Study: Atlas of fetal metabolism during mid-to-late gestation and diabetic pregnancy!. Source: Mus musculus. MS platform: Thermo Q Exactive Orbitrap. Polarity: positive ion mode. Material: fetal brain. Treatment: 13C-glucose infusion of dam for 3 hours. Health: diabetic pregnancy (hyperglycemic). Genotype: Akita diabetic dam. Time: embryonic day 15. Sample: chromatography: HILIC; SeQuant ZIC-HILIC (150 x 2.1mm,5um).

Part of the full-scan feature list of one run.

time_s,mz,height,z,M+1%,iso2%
1111,334.8729,7.3e4,-,-,-
1111,290.9093,3.9e4,-,-,-
1111,228.9093,3.7e4,-,-,-
1111,186.9177,2.8e4,-,-,-
1111,374.8913,2.8e4,-,-,-
1111,268.9015,1.8e4,-,-,-
1111,144.9077,1.6e4,-,-,-
1111,144.8808,1.5e4,-,-,-
1111,224.9119,1.2e4,-,-,-
1114,266.8648,1.4e5,-,-,-
1114,328.8650,7.4e4,-,-,-
1114,350.8468,5.4e4,-,-,-
1114,306.8572,5.1e4,-,-,-
1114,574.8034,3.8e4,-,-,-
1114,412.8470,3.7e4,-,-,-
1114,268.8630,2.2e4,-,-,-
1114,390.8652,1.9e4,-,-,-
1114,272.0321,1.7e4,-,-,-
1114,84.9117,1.7e4,-,-,-
1114,388.8023,1.7e4,-,-,-
1114,222.9167,1.2e4,-,-,-
1114,112.9799,9.4e3,-,-,-
1114,228.0062,9.0e3,-,-,-
1114,308.8810,8.3e3,-,-,-
1114,139.1115,6.5e3,-,-,-
1118,590.7773,4.0e4,-,-,-
1118,366.8207,3.8e4,-,-,-
1118,322.8313,3.6e4,-,-,-
1118,428.8211,3.5e4,-,-,-
1118,156.9452,2.4e4,-,-,-
1118,144.9460,1.9e4,-,-,-
1118,528.7775,1.7e4,-,-,-
1118,490.8211,1.7e4,-,-,-
1118,592.7749,1.2e4,-,-,-
1118,466.7770,1.2e4,-,-,-
1118,144.9214,1.1e4,-,-,-
1118,200.9349,8.8e3,-,-,-
1118,324.8293,8.6e3,-,-,-
1118,244.9246,8.2e3,-,-,-
1118,144.9741,7.6e3,-,-,-
1121,344.8389,8.7e4,-,-,-
1121,202.8916,5.4e4,-,-,-
1121,306.8832,4.9e4,-,-,-
1121,80.9543,4.9e4,-,-,-
1121,244.8830,4.5e4,-,-,-
1121,628.7334,3.0e4,-,-,-
1121,406.8392,3.0e4,-,-,-
1121,544.7515,2.7e4,-,-,-
1121,728.6884,2.0e4,-,-,-
1121,346.8369,2.0e4,-,-,-
1121,446.7928,1.6e4,-,-,-
1121,690.7318,1.4e4,-,-,-
1121,124.9436,1.3e4,-,-,-
1121,404.7768,1.1e4,-,-,-
1125,282.8388,1.8e5,-,-,-
1125,122.9455,1.5e5,-,-,-
1125,606.7513,6.1e4,-,-,-
1125,382.7948,4.3e4,-,-,-
1125,338.8051,4.2e4,-,-,-
1125,284.8369,3.8e4,-,-,-
1125,644.7073,3.5e4,1,20,51
1125,160.9231,3.4e4,-,-,-
1125,744.6625,2.9e4,1,33,52
1125,608.7494,2.1e4,-,-,-
1125,806.6627,1.6e4,-,-,-
1125,482.7508,1.4e4,-,-,-
1125,766.6433,1.2e4,-,-,-
1125,928.5992,1.2e4,-,-,-
1125,828.6439,1.2e4,-,-,-
1125,178.9026,1.1e4,-,-,-
1125,250.0937,1.1e4,-,-,-
1125,694.6825,8.9e3,-,-,-
1125,633.7154,8.8e3,-,-,-
1125,546.7491,8.7e3,-,-,-
1125,602.7150,8.6e3,-,-,-
1125,131.1066,6.4e3,-,-,-
1128,176.8504,6.0e4,-,-,-
1128,176.8120,5.6e4,-,-,-
1128,444.7950,5.1e4,-,-,-
1128,94.9052,4.4e4,-,-,-
1128,94.9197,3.7e4,-,-,-
1128,137.9800,2.5e4,-,-,-
1128,176.9028,2.4e4,-,-,-
1128,153.9575,2.4e4,-,-,-
1128,421.1722,2.3e4,-,-,-
1128,706.7069,2.2e4,-,-,-
1128,222.9014,2.1e4,-,-,-
1128,436.7237,1.4e4,-,-,-
1128,846.6175,1.2e4,-,-,-
1128,176.8890,1.2e4,-,-,-
1128,178.8097,1.2e4,-,-,-
1128,582.7065,1.2e4,-,-,-
1128,159.9584,1.2e4,-,-,-
1128,734.6695,1.2e4,-,-,-
1128,508.7934,1.2e4,-,-,-
1128,652.6924,1.1e4,-,-,-
1128,634.7152,1.1e4,-,-,-
1128,176.8430,1.1e4,-,-,-
1128,682.6618,1.1e4,-,-,-
1128,249.9451,1.1e4,-,-,-
1128,176.8567,1.0e4,-,-,-
1128,708.7047,1.0e4,-,-,-
1128,946.5721,9.3e3,-,-,-
1128,138.8756,9.3e3,-,-,-
1128,603.7143,9.1e3,-,-,-
1128,808.6608,8.7e3,-,-,-
1128,300.8497,8.2e3,-,-,-
1128,94.9177,8.2e3,-,-,-
1128,78.9375,7.9e3,-,-,-
1131,238.8751,2.5e5,-,-,-
1131,360.8128,2.1e5,-,-,-
1131,322.8571,1.9e5,-,-,-
1131,438.7870,1.7e5,-,-,-
1131,288.0060,1.4e5,1,7,13
1131,218.8654,1.3e5,-,-,-
1131,180.8711,1.2e5,-,-,-
1131,243.9800,1.1e5,-,-,-
1131,476.7429,1.1e5,-,-,-
1131,460.7688,1.0e5,-,-,-
1131,234.8393,9.9e4,-,-,-
1131,300.8107,9.5e4,-,-,-
1131,79.9902,9.4e4,-,-,-
1131,622.7251,9.2e4,-,-,-
1131,422.8131,8.5e4,-,-,-
1131,316.7845,8.3e4,-,-,-
1131,262.8551,7.7e4,-,-,-
1131,522.7693,7.1e4,-,-,-
1131,440.7850,6.8e4,-,-,-
1131,398.7688,6.7e4,-,-,-
1131,198.9224,6.6e4,-,-,-
1131,362.8107,5.8e4,-,-,-
1131,660.6808,5.7e4,1,26,48
1131,232.0398,5.7e4,-,-,-
1131,414.7429,4.9e4,-,-,-
1131,324.8549,4.8e4,-,-,-
1131,478.7409,4.6e4,-,-,-
1131,560.7249,4.4e4,-,-,-
1131,172.9191,4.3e4,-,-,-
1131,354.7788,4.2e4,-,-,-
1131,624.7234,3.9e4,-,-,-
1131,462.7668,3.8e4,-,-,-
1131,506.7955,3.1e4,-,-,-
1131,760.6368,3.1e4,1,31,60
1131,160.9541,3.1e4,-,-,-
1131,160.9080,2.8e4,-,-,-
1131,524.7673,2.6e4,-,-,-
1131,822.6374,2.4e4,-,-,-
1131,164.8973,2.4e4,-,-,-
1131,400.7669,2.4e4,-,-,-
1131,424.8111,2.4e4,-,-,-
1131,844.6195,2.1e4,-,-,-
1131,280.8270,2.1e4,-,-,-
1131,212.1030,2.0e4,-,-,-
1131,838.6112,1.9e4,-,-,-
1131,416.7410,1.8e4,-,-,-
1131,160.8773,1.8e4,-,-,-
1131,89.0689,1.7e4,-,-,-
1131,198.8981,1.6e4,-,-,-
1131,160.9066,1.6e4,-,-,-
1131,642.7003,1.6e4,-,-,-
1131,724.6795,1.6e4,-,-,-
1131,384.7926,1.4e4,-,-,-
1131,700.6662,1.4e4,-,-,-
1131,792.6343,1.3e4,-,-,-
1131,81.9883,1.3e4,-,-,-
1131,234.8649,1.3e4,-,-,-
1131,340.8030,1.3e4,-,-,-
1131,342.8265,1.3e4,-,-,-
1131,811.6133,1.2e4,-,-,-
1131,302.8086,1.2e4,-,-,-
1131,112.9313,1.2e4,-,-,-
1131,626.7246,1.1e4,-,-,-
1131,178.8985,1.1e4,-,-,-
1131,380.7826,1.1e4,-,-,-
1131,236.8374,1.1e4,-,-,-
1131,703.6699,1.0e4,-,-,-
1131,898.5485,1.0e4,-,-,-
1131,610.7021,9.7e3,-,-,-
1131,698.6358,9.6e3,-,-,-
1131,318.7827,9.5e3,-,-,-
1131,160.9100,9.1e3,-,-,-
1131,783.6483,8.7e3,-,-,-
1131,174.9172,8.2e3,-,-,-
1131,351.1304,8.2e3,-,-,-
1131,228.8852,8.0e3,-,-,-
1131,599.7114,6.4e3,-,-,-
1131,133.9793,6.4e3,-,-,-
1135,638.6991,8.9e4,1,9,53
1135,538.7431,7.6e4,-,-,-
1135,277.0941,7.4e4,1,15,12
1135,240.8731,5.3e4,-,-,-
1135,176.8687,4.3e4,-,-,-
1135,540.7413,3.8e4,-,-,-
1135,738.6543,3.4e4,-,-,-
1135,676.6547,3.4e4,-,-,-
1135,94.9398,3.4e4,-,-,-
1135,722.6803,3.2e4,-,-,-
1135,94.9062,3.1e4,-,-,-
1135,576.6988,3.0e4,-,-,-
1135,370.7528,2.8e4,-,-,-
1135,254.8644,2.6e4,-,-,-
1135,94.9331,2.3e4,-,-,-
1135,160.8938,2.1e4,-,-,-
1135,98.9261,2.1e4,-,-,-
1135,740.6536,2.0e4,1,59,81
1135,860.5936,2.0e4,1,41,81
1135,157.9793,1.9e4,-,-,-
1135,678.6530,1.9e4,1,47,-
1135,944.5756,1.8e4,-,-,-
1135,420.7508,1.8e4,-,-,-
1135,356.7769,1.8e4,-,-,-
1135,562.7231,1.7e4,-,-,-
1135,273.0727,1.7e4,-,-,-
1135,578.6971,1.6e4,-,-,-
1135,876.5662,1.6e4,-,-,-
1135,143.9266,1.5e4,-,-,-
1135,245.9784,1.5e4,-,-,-
1135,498.7244,1.5e4,-,-,-
1135,372.7507,1.5e4,-,-,-
1135,824.6371,1.5e4,-,-,-
1135,778.6095,1.4e4,-,-,-
1135,240.8857,1.4e4,-,-,-
1135,840.6105,1.3e4,-,-,-
1135,878.5647,1.3e4,-,-,-
1135,702.6699,1.2e4,-,-,-
1135,598.6802,1.2e4,-,-,-
1135,711.6572,1.2e4,-,-,-
1135,250.1543,1.2e4,-,-,-
1135,960.5488,1.2e4,-,-,-
1135,683.6931,1.1e4,-,-,-
1135,351.0981,1.1e4,-,-,-
1135,684.6922,1.0e4,-,-,-
1135,733.6710,1.0e4,-,-,-
1135,842.6117,9.6e3,-,-,-
1135,592.7236,9.5e3,-,-,-
1135,800.5887,9.4e3,-,-,-
1135,350.0061,9.4e3,-,-,-
1135,882.5716,9.4e3,-,-,-
1135,922.5924,9.1e3,-,-,-
1135,664.6785,9.0e3,-,-,-
1135,962.5458,8.9e3,-,-,-
1135,764.6346,8.7e3,-,-,-
1135,200.9207,8.5e3,-,-,-
1135,94.9352,8.2e3,-,-,-
1135,780.6084,8.1e3,-,-,-
1135,668.6665,8.0e3,-,-,-
1138,194.8766,2.9e4,-,-,-
1138,94.9267,2.4e4,-,-,-
1138,94.9267,2.0e4,-,-,-
1138,776.6102,1.8e4,-,-,-
1138,782.6168,1.4e4,-,-,-
1138,691.6804,1.3e4,-,-,-
1138,719.6445,1.2e4,-,-,-
1138,650.6888,1.0e4,-,-,-
1138,710.6575,9.0e3,-,-,-
1138,387.9620,8.2e3,-,-,-
1138,614.6537,7.1e3,-,-,-
1138,752.6473,6.3e3,-,-,-
1141,798.5921,1.3e4,-,-,-
1141,750.6436,9.0e3,-,-,-
1141,699.6670,8.8e3,-,-,-
1141,250.0068,7.5e3,-,-,-
1141,619.6884,7.4e3,-,-,-
1145,692.6801,1.2e4,-,-,-
1145,769.6226,5.6e3,-,-,-
1149,94.9335,9.1e3,-,-,-
1155,250.0369,8.0e3,-,-,-
1159,198.0066,6.1e3,-,-,-
1159,117.1024,5.7e3,-,-,-
1162,212.1179,7.9e3,-,-,-
1162,250.0091,5.9e3,-,-,-
1162,421.3208,5.3e3,-,-,-
1162,84.0813,4.8e3,-,-,-
1162,118.0907,4.5e3,-,-,-
1166,212.1751,4.6e4,-,-,-
1166,212.1082,1.1e4,-,-,-
1166,418.7548,1.1e4,-,-,-
1166,118.1203,7.5e3,-,-,-
1166,500.7002,5.9e3,-,-,-
1166,150.0263,4.1e3,-,-,-
1172,228.8849,5.1e3,-,-,-
1172,101.0713,4.8e3,-,-,-
1172,99.0556,4.7e3,-,-,-
1172,226.0971,4.0e3,-,-,-
1176,336.8096,1.8e4,-,-,-
1176,372.7774,8.8e3,-,-,-
1176,118.1004,6.3e3,-,-,-
1176,129.0909,5.1e3,-,-,-
1176,298.8537,5.0e3,-,-,-
1176,184.1330,5.0e3,-,-,-
1176,362.7887,4.6e3,-,-,-
1176,151.0863,4.4e3,-,-,-
1179,212.0808,1.7e4,-,-,-
1179,332.7879,1.2e4,-,-,-
1179,332.8411,1.1e4,-,-,-
1179,290.8313,9.3e3,-,-,-
1179,280.8436,6.3e3,-,-,-
1179,402.7814,5.9e3,-,-,-
1179,256.8622,5.4e3,-,-,-
1179,496.7328,4.7e3,-,-,-
1179,186.0451,4.7e3,-,-,-
1179,147.1683,4.6e3,-,-,-
1183,250.8428,2.2e4,-,-,-
1183,320.8359,1.3e4,-,-,-
1183,454.7234,7.8e3,-,-,-
1183,235.9025,6.2e3,-,-,-
1183,236.8630,5.7e3,-,-,-
1183,342.1691,5.5e3,-,-,-
1183,414.7880,4.9e3,-,-,-
1183,520.6935,4.2e3,-,-,-
1186,152.9199,2.0e4,-,-,-
1186,410.8185,1.1e4,-,-,-
1186,212.8515,9.1e3,-,-,-
1186,356.8029,7.5e3,-,-,-
1186,294.8853,6.8e3,-,-,-
1186,282.8803,4.9e3,-,-,-
1186,153.0505,3.9e3,-,-,-
1190,212.1254,3.1e4,-,-,-
1190,238.8906,1.9e4,-,-,-
1190,316.8145,1.4e4,-,-,-
1190,250.8962,1.3e4,-,-,-
1190,274.8578,1.0e4,-,-,-
1190,174.8956,9.9e3,-,-,-
1190,372.8626,9.3e3,-,-,-
1190,328.8733,8.2e3,-,-,-
1190,438.7496,7.9e3,-,-,-
1190,220.8894,6.4e3,-,-,-
1190,346.8370,6.3e3,-,-,-
1190,118.0726,6.1e3,-,-,-
1190,252.8406,5.4e3,-,-,-
1190,398.8136,5.2e3,-,-,-
1190,492.7655,5.1e3,-,-,-
1190,371.9885,5.0e3,-,-,-
1190,338.8757,4.9e3,-,-,-
1190,100.0396,4.4e3,-,-,-
1193,218.8910,2.1e4,-,-,-
1193,211.9569,1.4e4,-,-,-
1193,235.9564,1.1e4,-,-,-
1193,244.8828,1.1e4,-,-,-
1193,196.8779,9.7e3,-,-,-
1193,316.8677,7.7e3,-,-,-
1193,200.9351,7.3e3,-,-,-
1193,112.0507,4.0e3,-,-,-
1193,248.1696,3.6e3,-,-,-
1196,266.8650,2.7e4,-,-,-
1196,234.8693,2.4e4,-,-,-
1196,289.9334,2.2e4,-,-,-
1196,394.8450,1.4e4,-,-,-
1196,328.8648,1.3e4,-,-,-
1196,234.9222,1.2e4,-,-,-
1196,300.8407,1.2e4,-,-,-
1196,290.9172,1.2e4,-,-,-
1196,212.0722,1.1e4,-,-,-
1196,258.8838,1.0e4,-,-,-
1196,454.8117,1.0e4,-,-,-
1196,212.9406,7.7e3,-,-,-
1196,350.8471,7.0e3,-,-,-
1196,406.8506,6.4e3,-,-,-
1196,450.8401,5.9e3,-,-,-
1196,244.9246,5.3e3,-,-,-
1196,182.9486,5.1e3,-,-,-
1196,112.0759,4.8e3,-,-,-
1196,188.0915,4.1e3,-,-,-
1196,101.0600,3.7e3,-,-,-
1200,144.9273,2.4e5,-,-,-
1200,272.0323,1.9e4,-,-,-
1200,202.9176,1.9e4,-,-,-
1200,136.9460,1.5e4,-,-,-
1200,356.8889,1.4e4,-,-,-
1200,312.8992,1.4e4,-,-,-
1200,158.9218,1.3e4,-,-,-
1200,219.9290,1.2e4,-,-,-
1200,222.9169,1.1e4,-,-,-
1200,228.0063,7.9e3,-,-,-
1200,278.9115,6.7e3,-,-,-
1200,218.0419,6.6e3,-,-,-
1200,128.0706,6.0e3,-,-,-
1200,322.9019,5.2e3,-,-,-
1200,290.9092,5.1e3,-,-,-
1200,152.9235,5.0e3,-,-,-
1200,316.8963,4.6e3,-,-,-
1200,412.8470,4.6e3,-,-,-
1203,209.0686,8.3e4,1,9,8
1203,184.9197,5.7e4,-,-,-
1203,142.0263,3.7e4,-,-,-
1203,178.9027,2.0e4,-,-,-
1203,180.9038,1.0e4,-,-,-
1203,242.9098,1.0e4,-,-,-
1203,284.8665,9.4e3,-,-,-
1203,394.8738,5.4e3,-,-,-
1203,313.9332,5.3e3,-,-,-
1203,356.0143,5.1e3,-,-,-
1203,228.9098,4.7e3,-,-,-
1207,218.8953,2.6e4,-,-,-
1207,390.8763,1.4e4,-,-,-
1207,250.8910,1.3e4,-,-,-
1207,438.8383,1.3e4,-,-,-
1207,367.9105,1.1e4,-,-,-
1207,378.8730,1.1e4,-,-,-
1207,212.1343,9.9e3,-,-,-
